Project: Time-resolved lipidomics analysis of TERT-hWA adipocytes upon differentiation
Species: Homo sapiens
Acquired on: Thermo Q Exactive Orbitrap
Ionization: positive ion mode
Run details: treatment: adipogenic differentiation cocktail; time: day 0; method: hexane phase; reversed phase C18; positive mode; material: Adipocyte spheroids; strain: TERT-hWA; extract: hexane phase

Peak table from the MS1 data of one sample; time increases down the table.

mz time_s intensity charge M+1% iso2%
638.6571 1754 5.9e4 - - -
538.8008 1754 5.4e4 - - -
367.2103 1754 5.2e4 - - -
389.1125 1754 4.7e4 - - -
297.1314 1757 1.1e5 - - -
553.1987 1757 7.7e4 - - -
470.8127 1759 7.2e4 - - -
416.3743 1759 6.1e4 - - -
408.3325 1759 4.9e4 - - -
305.2525 1762 1.2e5 - - -
269.1750 1762 1.2e5 - - -
278.2695 1762 8.2e4 - - -
524.3959 1762 6.7e4 - - -
339.1785 1762 5.8e4 - - -
363.2311 1762 4.7e4 - - -
470.2466 1765 1.1e5 - - -
271.2272 1765 6.7e4 - - -
273.1391 1765 6.7e4 - - -
301.9885 1765 6.6e4 - - -
584.4743 1767 1.7e5 - - -
332.8402 1767 6.6e4 - - -
688.2013 1767 6.0e4 - - -
450.3586 1770 1.3e5 - - -
381.1891 1770 1.0e5 - - -
462.1472 1770 8.2e4 - - -
557.4462 1770 8.1e4 - - -
497.3981 1770 7.9e4 - - -
325.2926 1770 6.8e4 - - -
346.0321 1770 5.3e4 - - -
352.2339 1770 4.9e4 - - -
425.9070 1773 6.7e4 - - -
672.5263 1773 6.5e4 - - -
381.3412 1773 5.6e4 - - -
264.2538 1775 2.3e5 - - -
658.5111 1775 1.4e5 - - -
252.0508 1775 7.6e4 - - -
613.1840 1778 7.3e4 - - -
316.2122 1778 6.8e4 - - -
751.5629 1778 4.8e4 - - -
267.2687 1780 6.6e4 - - -
310.2004 1783 5.4e4 - - -
274.1887 1786 8.0e4 - - -
330.2641 1786 5.5e4 - - -
325.1629 1788 1.3e5 - - -
480.1588 1788 6.9e4 - - -
329.2107 1788 5.1e4 - - -
374.2176 1791 5.2e4 - - -
334.2954 1791 4.9e4 - - -
287.1477 1791 4.8e4 - - -
323.1824 1794 4.5e4 - - -
327.1786 1796 1.2e5 - - -
571.4620 1796 1.1e5 - - -
276.2619 1796 5.5e4 - - -
336.2384 1796 5.4e4 - - -
300.2169 1796 5.4e4 - - -
606.7879 1796 5.0e4 - - -
328.2485 1796 4.9e4 - - -
352.2341 1799 5.7e4 - - -
832.2420 1802 7.8e4 - - -
387.1362 1802 6.1e4 - - -
307.3045 1802 5.7e4 - - -
818.7826 1802 5.2e4 - - -
538.8005 1802 5.1e4 - - -
268.1992 1802 5.0e4 - - -
478.9275 1804 7.3e4 - - -
626.2123 1804 6.1e4 - - -
309.2840 1804 6.1e4 - - -
290.1961 1804 5.9e4 - - -
386.2335 1804 5.4e4 - - -
257.2114 1804 5.4e4 - - -
359.2054 1804 5.3e4 - - -
283.1756 1807 7.3e4 - - -
409.3727 1809 9.1e4 - - -
291.1570 1809 5.8e4 - - -
272.2225 1809 5.3e4 - - -
585.4769 1809 5.3e4 - - -
319.2846 1812 6.1e4 - - -
305.2455 1812 6.1e4 - - -
297.2056 1812 5.3e4 - - -
290.9527 1812 5.0e4 - - -
285.1313 1815 1.8e5 - - -
332.2068 1815 1.3e5 - - -
311.1847 1815 9.9e4 - - -
290.2772 1815 4.7e4 - - -
556.4430 1817 2.2e5 - - -
314.1964 1817 1.5e5 - - -
338.2692 1817 1.4e5 - - -
628.5004 1817 1.1e5 - - -
460.3061 1817 5.5e4 - - -
286.1653 1817 4.9e4 - - -
283.1525 1820 1.4e5 - - -
332.9995 1820 1.2e5 - - -
265.1423 1820 9.8e4 - - -
351.1784 1820 6.6e4 - - -
353.2302 1820 6.1e4 - - -
365.3461 1820 5.3e4 - - -
407.2796 1823 6.9e4 - - -
281.2109 1825 5.8e4 - - -
478.9275 1828 6.6e4 - - -
400.8848 1831 6.4e4 - - -
274.1715 1831 6.0e4 - - -
346.0320 1831 5.3e4 - - -
541.4514 1833 8.2e4 - - -
303.9853 1833 6.8e4 - - -
538.1464 1836 6.7e4 - - -
456.2304 1836 6.5e4 - - -
310.2004 1836 6.1e4 - - -
353.1941 1836 5.5e4 - - -
284.2669 1839 1.0e5 - - -
416.3742 1841 6.2e4 - - -
477.3332 1841 6.0e4 - - -
316.2122 1841 5.8e4 - - -
257.0999 1844 7.8e4 - - -
410.9403 1844 5.6e4 - - -
402.3581 1844 5.0e4 - - -
369.1892 1846 1.1e5 - - -
298.2459 1846 6.2e4 - - -
307.1520 1846 6.2e4 - - -
380.2286 1846 5.8e4 - - -
389.2688 1846 4.8e4 - - -
278.1318 1849 8.5e4 - - -
462.1472 1849 6.8e4 - - -
290.9527 1849 6.1e4 - - -
332.8972 1849 6.0e4 - - -
463.1317 1849 5.9e4 - - -
628.1940 1849 5.5e4 - - -
256.1625 1852 5.3e4 - - -
425.2155 1854 2.0e5 - - -
555.1773 1854 6.6e4 - - -
290.1961 1854 5.1e4 - - -
341.2672 1857 5.9e4 - - -
336.2385 1857 5.1e4 - - -
333.3003 1860 1.1e5 - - -
702.5372 1860 6.9e4 - - -
387.1363 1860 5.9e4 - - -
344.0352 1862 4.9e4 - - -
309.1679 1865 9.4e4 - - -
400.2491 1865 5.5e4 - - -
385.1843 1868 1.3e5 - - -
615.4884 1868 8.7e4 - - -
327.3820 1868 7.9e4 - - -
279.1211 1868 7.6e4 - - -
638.6568 1870 5.3e4 - - -
341.1948 1873 8.6e4 - - -
330.2643 1873 5.0e4 - - -
318.1915 1876 2.2e5 - - -
313.1626 1876 1.6e5 - - -
384.2083 1876 1.5e5 - - -
295.1520 1876 1.3e5 - - -
536.8037 1876 6.9e4 - - -
289.1777 1876 6.3e4 - - -
325.2927 1876 5.1e4 - - -
391.3114 1876 5.0e4 - - -
493.8947 1876 4.9e4 - - -
414.3136 1878 1.7e5 - - -
343.1735 1878 9.6e4 - - -
309.2839 1878 6.7e4 - - -
455.3140 1881 7.3e4 - - -
563.8222 1881 5.9e4 - - -
385.2355 1883 9.4e4 - - -
346.2228 1883 7.8e4 - - -
284.3315 1883 6.4e4 - - -
281.0999 1883 6.4e4 - - -
387.1360 1883 4.9e4 - - -
421.8891 1883 4.7e4 - - -
466.8758 1886 1.8e5 - - -
352.9834 1886 1.1e5 - - -
397.1842 1886 8.6e4 - - -
562.5208 1886 7.0e4 - - -
585.4770 1886 5.6e4 - - -
468.8731 1886 5.1e4 - - -
335.1749 1889 9.4e4 - - -
752.7916 1889 7.5e4 - - -
538.1463 1889 6.6e4 - - -
253.1421 1891 1.3e5 - - -
391.1078 1891 1.2e5 - - -
439.8726 1891 6.3e4 - - -
297.2056 1891 5.5e4 - - -
327.1419 1894 1.9e5 - - -
268.1758 1894 8.8e4 - - -
371.8850 1894 5.8e4 - - -
359.8594 1894 5.8e4 - - -
301.9008 1897 1.0e5 - - -
377.3269 1897 8.2e4 - - -
520.4372 1897 5.0e4 - - -
369.8883 1899 1.6e5 - - -
308.9406 1899 1.2e5 - - -
260.1498 1899 1.1e5 - - -
383.1690 1899 1.0e5 - - -
272.2588 1899 5.8e4 - - -
267.2687 1899 5.3e4 - - -
682.8072 1902 1.3e5 - - -
738.8256 1902 7.7e4 - - -
307.1520 1902 5.9e4 - - -
336.2384 1902 5.0e4 - - -
303.2898 1905 9.6e4 - - -
399.2004 1905 7.9e4 - - -
341.0940 1905 7.1e4 - - -
489.8767 1905 6.1e4 - - -
305.1722 1907 5.8e4 - - -
420.9687 1910 1.2e5 - - -
410.9404 1910 6.2e4 - - -
271.2271 1910 6.0e4 - - -
402.3584 1910 5.5e4 - - -
362.2272 1910 5.4e4 - - -
442.3020 1913 1.0e5 - - -
394.3015 1913 9.1e4 - - -
367.2103 1913 6.0e4 - - -
349.0605 1915 1.6e5 - - -
352.3063 1915 1.2e5 - - -
616.8165 1915 9.7e4 - - -
255.1212 1915 9.7e4 - - -
497.4252 1915 8.6e4 - - -
341.9301 1915 7.6e4 - - -
441.2107 1915 6.7e4 - - -
332.8973 1915 6.1e4 - - -
352.2339 1915 6.0e4 - - -
774.2745 1915 6.0e4 - - -
290.2773 1915 5.3e4 - - -
304.2124 1915 5.2e4 - - -
274.1652 1918 1.5e5 - - -
534.8636 1918 1.5e5 - - -
430.2442 1918 1.4e5 - - -
306.1915 1918 9.3e4 - - -
886.7682 1918 6.1e4 - - -
416.3743 1918 6.0e4 - - -
279.1941 1918 5.8e4 - - -
300.1811 1918 5.3e4 - - -
281.1365 1921 9.9e4 - - -
385.1545 1921 9.2e4 - - -
331.2235 1921 9.1e4 - - -
276.1447 1921 6.9e4 - - -
628.1943 1921 6.5e4 - - -
601.4720 1921 6.0e4 - - -
385.2927 1921 5.5e4 - - -
281.2109 1921 5.3e4 - - -
290.9526 1921 5.0e4 - - -
415.2731 1923 1.6e5 - - -
429.2618 1923 1.3e5 - - -
454.2936 1923 7.4e4 - - -
301.9883 1923 6.5e4 - - -
357.2038 1923 5.7e4 - - -
272.2587 1923 5.3e4 - - -
419.3519 1923 5.2e4 - - -
604.7907 1923 5.2e4 - - -
524.3961 1923 5.2e4 - - -
299.1471 1926 1.8e5 - - -
281.1738 1926 1.8e5 - - -
337.1627 1926 7.3e4 - - -
268.1992 1926 5.4e4 - - -
686.4401 1928 8.6e4 - - -
399.2499 1928 7.4e4 - - -
777.8128 1928 7.0e4 - - -
319.2845 1928 6.0e4 - - -
563.8223 1928 5.2e4 - - -
251.1265 1931 1.4e5 - - -
267.1583 1931 1.4e5 - - -
306.9436 1931 1.3e5 - - -
567.3220 1931 1.3e5 - - -
670.8381 1931 9.8e4 - - -
337.2353 1931 9.7e4 - - -
317.1363 1931 9.2e4 - - -
283.2263 1931 8.8e4 - - -
498.4008 1931 7.2e4 - - -
300.2023 1934 1.5e5 - - -
293.1732 1934 1.4e5 - - -
256.1759 1934 8.7e4 - - -
555.4665 1934 6.6e4 - - -
672.5264 1934 6.6e4 - - -
353.1940 1934 6.4e4 - - -
371.8851 1934 5.0e4 - - -
267.1208 1936 2.0e5 - - -
284.9936 1936 1.5e5 - - -
644.4956 1936 1.1e5 - - -
325.1997 1936 1.0e5 - - -
367.1734 1936 9.6e4 - - -
265.1051 1936 7.3e4 - - -
562.5208 1936 6.6e4 - - -
832.2426 1936 6.2e4 - - -
538.1466 1936 6.0e4 - - -
626.2122 1936 5.7e4 - - -
586.4530 1936 5.4e4 - - -
380.2286 1936 5.1e4 - - -
469.3299 1939 1.2e5 - - -
286.9076 1939 1.2e5 - - -
684.8043 1939 8.9e4 - - -
371.1014 1939 6.3e4 - - -
477.3332 1939 5.6e4 - - -
646.4603 1939 5.2e4 - - -
638.6571 1939 4.7e4 - - -
269.1365 1942 2.2e5 - - -
311.1471 1942 1.9e5 - - -
437.8759 1942 1.7e5 - - -
293.1364 1942 8.4e4 - - -
470.8125 1942 6.9e4 - - -
365.1939 1942 5.2e4 - - -
281.2108 1942 4.6e4 - - -
350.9875 1944 2.3e5 - - -
614.4848 1944 2.3e5 - - -
559.5185 1944 1.4e5 - - -
602.8508 1944 1.1e5 - - -
309.1314 1944 1.1e5 - - -
641.8386 1944 9.5e4 - - -
353.1576 1944 8.0e4 - - -
355.1734 1944 7.5e4 - - -
400.2492 1944 5.7e4 - - -
555.1777 1944 5.3e4 - - -
311.2948 1944 5.1e4 - - -
311.9295 1947 2.1e5 - - -
685.4366 1947 1.9e5 - - -
341.1577 1947 1.6e5 - - -
750.7945 1947 1.1e5 - - -
818.7815 1947 8.7e4 - - -
481.2849 1947 8.2e4 - - -
257.1750 1947 5.7e4 - - -
570.4374 1950 1.8e5 - - -
388.2549 1950 7.6e4 - - -
456.2301 1950 7.1e4 - - -
262.0507 1952 1.6e5 - - -
277.9106 1952 1.3e5 - - -
587.5494 1952 1.1e5 - - -
964.7847 1955 2.2e5 - - -
612.8796 1955 2.1e5 - - -
558.8577 1955 2.0e5 - - -
269.2098 1955 2.0e5 - - -
626.8453 1955 1.8e5 - - -
651.8676 1955 1.8e5 - - -
680.8670 1955 1.5e5 - - -
261.1103 1955 1.5e5 - - -
629.8636 1955 1.5e5 - - -
313.2358 1955 1.4e5 - - -
762.8210 1955 1.4e5 - - -
694.8328 1955 1.4e5 - - -
719.8546 1955 1.4e5 - - -
311.2562 1955 1.3e5 - - -
787.8414 1955 1.1e5 - - -
816.8431 1955 1.1e5 - - -
855.8287 1955 1.1e5 - - -
830.8088 1955 1.1e5 - - -
488.9564 1955 1.1e5 - - -
1100.7583 1955 1.0e5 - - -
269.0745 1955 7.7e4 - - -
624.9304 1955 7.3e4 - - -
305.2454 1955 5.3e4 - - -
304.3002 1955 5.2e4 - - -
1009.3096 1958 2.1e5 - - -
901.8125 1958 2.1e5 - - -
663.8562 1958 2.0e5 - - -
969.7997 1958 1.9e5 - - -
635.3783 1958 1.8e5 - - -
975.3159 1958 1.7e5 - - -
284.3315 1958 1.6e5 - - -
257.1365 1958 1.5e5 - - -
1037.7855 1958 1.5e5 - - -
1032.7711 1958 1.4e5 - - -
779.3444 1958 1.4e5 - - -
261.1311 1958 1.3e5 - - -
1071.7810 1958 1.3e5 - - -
1003.7934 1958 1.2e5 - - -
345.8979 1958 1.2e5 - - -
259.1530 1958 1.2e5 - - -
457.2779 1958 1.2e5 - - -
413.8854 1958 1.2e5 - - -
748.8547 1958 1.2e5 - - -
847.3313 1958 1.1e5 - - -
443.3351 1958 1.1e5 - - -
315.1788 1958 1.1e5 - - -
270.9780 1958 1.1e5 - - -
355.2819 1958 1.0e5 - - -
481.8733 1958 9.6e4 - - -
271.1900 1958 9.4e4 - - -
334.2226 1958 8.8e4 - - -
328.1141 1958 7.8e4 - - -
549.8604 1958 7.7e4 - - -
305.1578 1958 5.7e4 - - -
710.8509 1960 2.2e5 2 47 -
812.8324 1960 2.2e5 2 62 -
317.1153 1960 2.1e5 - - -
744.8451 1960 2.0e5 2 51 -
776.8080 1960 2.0e5 - - -
880.8203 1960 1.9e5 2 64 -
912.7816 1960 1.8e5 - - -
875.8102 1960 1.7e5 - - -
773.8294 1960 1.7e5 - - -
854.8134 1960 1.7e5 - - -
841.8164 1960 1.6e5 - - -
909.8032 1960 1.6e5 - - -
739.8354 1960 1.6e5 1 44 -
705.8421 1960 1.6e5 - - -
948.8079 1960 1.6e5 - - -
982.8032 1960 1.5e5 - - -
914.8142 1960 1.5e5 2 70 -
676.8578 1960 1.4e5 - - -
264.9286 1960 1.3e5 - - -
1011.7845 1960 1.3e5 - - -
922.8011 1960 1.3e5 - - -
943.7971 1960 1.2e5 - - -
990.7890 1960 1.1e5 - - -
1058.7766 1960 1.0e5 - - -
1016.7957 1960 1.0e5 - - -
